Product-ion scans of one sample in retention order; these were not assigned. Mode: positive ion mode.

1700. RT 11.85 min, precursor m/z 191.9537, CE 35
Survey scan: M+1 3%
MAJOR: 176.964
MINOR: 178.045

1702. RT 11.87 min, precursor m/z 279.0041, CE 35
MAJOR: 205.033 237.883
MODERATE: 149.115 235.081 237.129 255.864 260.861
MINOR: 167.087 201.117 264.034

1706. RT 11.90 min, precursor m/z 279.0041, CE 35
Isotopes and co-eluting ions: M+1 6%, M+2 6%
MAJOR: 237.774
MODERATE: 149.073 204.893 260.916
MINOR: 167.124 221.151 235.082 238.898

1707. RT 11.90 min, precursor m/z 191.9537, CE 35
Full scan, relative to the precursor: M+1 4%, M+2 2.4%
MAJOR: 176.938

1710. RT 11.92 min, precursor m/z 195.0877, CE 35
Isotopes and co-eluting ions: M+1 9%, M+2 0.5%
MAJOR: 139.030 154.995
MODERATE: 138.083 178.130
MINOR: 152.159 172.958 179.114

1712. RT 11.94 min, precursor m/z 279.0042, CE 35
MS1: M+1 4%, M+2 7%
MAJOR: 237.824
MODERATE: 149.152 204.954 260.908
MINOR: 167.155 205.975 235.150 238.897 260.274 261.972

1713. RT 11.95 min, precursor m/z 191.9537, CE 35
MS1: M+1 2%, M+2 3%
MAJOR: 176.973

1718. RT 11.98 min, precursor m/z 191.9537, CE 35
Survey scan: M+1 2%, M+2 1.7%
MAJOR: 176.904
MINOR: 147.058 178.016

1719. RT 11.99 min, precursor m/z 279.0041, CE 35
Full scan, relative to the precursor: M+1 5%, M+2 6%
MAJOR: 205.011 237.792
MODERATE: 149.106 260.740
MINOR: 166.995 201.071 221.134 235.074 253.142 263.098

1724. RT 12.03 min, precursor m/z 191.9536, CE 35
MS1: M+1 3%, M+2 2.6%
MAJOR: 176.952
MINOR: 178.013

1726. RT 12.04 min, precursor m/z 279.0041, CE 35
MAJOR: 205.013 237.874
MODERATE: 149.063 260.855
MINOR: 167.060 193.163 201.095 222.773 235.075

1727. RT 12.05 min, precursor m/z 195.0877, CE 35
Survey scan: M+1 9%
MAJOR: 139.111 154.948
MODERATE: 138.177 178.055
MINOR: 152.130 179.141

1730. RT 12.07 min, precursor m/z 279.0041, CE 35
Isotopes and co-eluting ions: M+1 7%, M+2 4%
MAJOR: 237.818
MODERATE: 149.127 204.839 260.922
MINOR: 167.059 235.166 238.906 255.001 255.760 261.964

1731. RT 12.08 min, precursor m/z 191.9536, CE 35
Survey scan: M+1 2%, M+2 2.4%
MAJOR: 176.977

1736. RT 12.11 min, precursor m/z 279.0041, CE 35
MAJOR: 237.925
MODERATE: 149.141 204.905 236.888 260.888
MINOR: 167.019 235.139 239.014 260.210 262.012

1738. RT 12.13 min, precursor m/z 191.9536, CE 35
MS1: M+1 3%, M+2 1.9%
MAJOR: 176.920

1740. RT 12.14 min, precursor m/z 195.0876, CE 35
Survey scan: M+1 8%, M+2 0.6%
MAJOR: 139.160 154.856
MODERATE: 138.134 178.018
MINOR: 134.162 152.081 168.115 179.211

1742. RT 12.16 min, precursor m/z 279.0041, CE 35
MAJOR: 237.908
MODERATE: 149.079 204.894 237.211 238.868 260.895
MINOR: 167.051 205.973 235.150 260.286

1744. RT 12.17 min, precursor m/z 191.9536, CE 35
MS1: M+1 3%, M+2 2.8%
MAJOR: 177.018

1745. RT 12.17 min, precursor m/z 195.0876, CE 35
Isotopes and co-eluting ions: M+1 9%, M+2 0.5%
MAJOR: 138.148 154.995
MODERATE: 177.998
MINOR: 152.010 173.146 179.062

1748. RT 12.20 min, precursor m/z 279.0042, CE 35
MAJOR: 237.896
MODERATE: 149.127 204.926 237.150 238.958 260.893
MINOR: 166.959 205.999 221.169 260.240

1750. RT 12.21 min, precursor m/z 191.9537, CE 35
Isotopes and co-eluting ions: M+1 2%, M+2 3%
MAJOR: 176.930

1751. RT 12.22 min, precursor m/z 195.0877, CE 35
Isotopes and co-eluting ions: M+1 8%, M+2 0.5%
MAJOR: 139.064 155.006
MODERATE: 138.111 178.091
MINOR: 152.109 159.969 172.948 179.196

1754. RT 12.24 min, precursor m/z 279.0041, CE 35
MAJOR: 237.883
MODERATE: 149.067 204.917 237.145 239.010 260.937
MINOR: 166.980 235.146 260.320 261.987

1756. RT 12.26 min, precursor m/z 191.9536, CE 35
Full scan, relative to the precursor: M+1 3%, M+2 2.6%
MAJOR: 176.948

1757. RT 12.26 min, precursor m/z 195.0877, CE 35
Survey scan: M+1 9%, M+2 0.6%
MAJOR: 139.113 155.061
MODERATE: 138.085 178.015
MINOR: 173.055 178.985

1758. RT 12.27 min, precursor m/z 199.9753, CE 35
MAJOR: 158.954
MINOR: 74.086 100.052 176.911

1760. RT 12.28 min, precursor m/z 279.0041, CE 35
MAJOR: 237.836
MODERATE: 149.124 204.898 261.007
MINOR: 167.062 205.938 221.271 238.909 254.901 260.312

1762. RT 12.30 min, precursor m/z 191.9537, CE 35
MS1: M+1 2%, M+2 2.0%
MAJOR: 176.924

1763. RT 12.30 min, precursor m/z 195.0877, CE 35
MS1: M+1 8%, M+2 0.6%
MAJOR: 139.106 155.066
MODERATE: 138.077 178.061
MINOR: 152.149 172.980 178.985

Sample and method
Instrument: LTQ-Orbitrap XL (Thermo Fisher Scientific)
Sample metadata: a blank or control run
Study: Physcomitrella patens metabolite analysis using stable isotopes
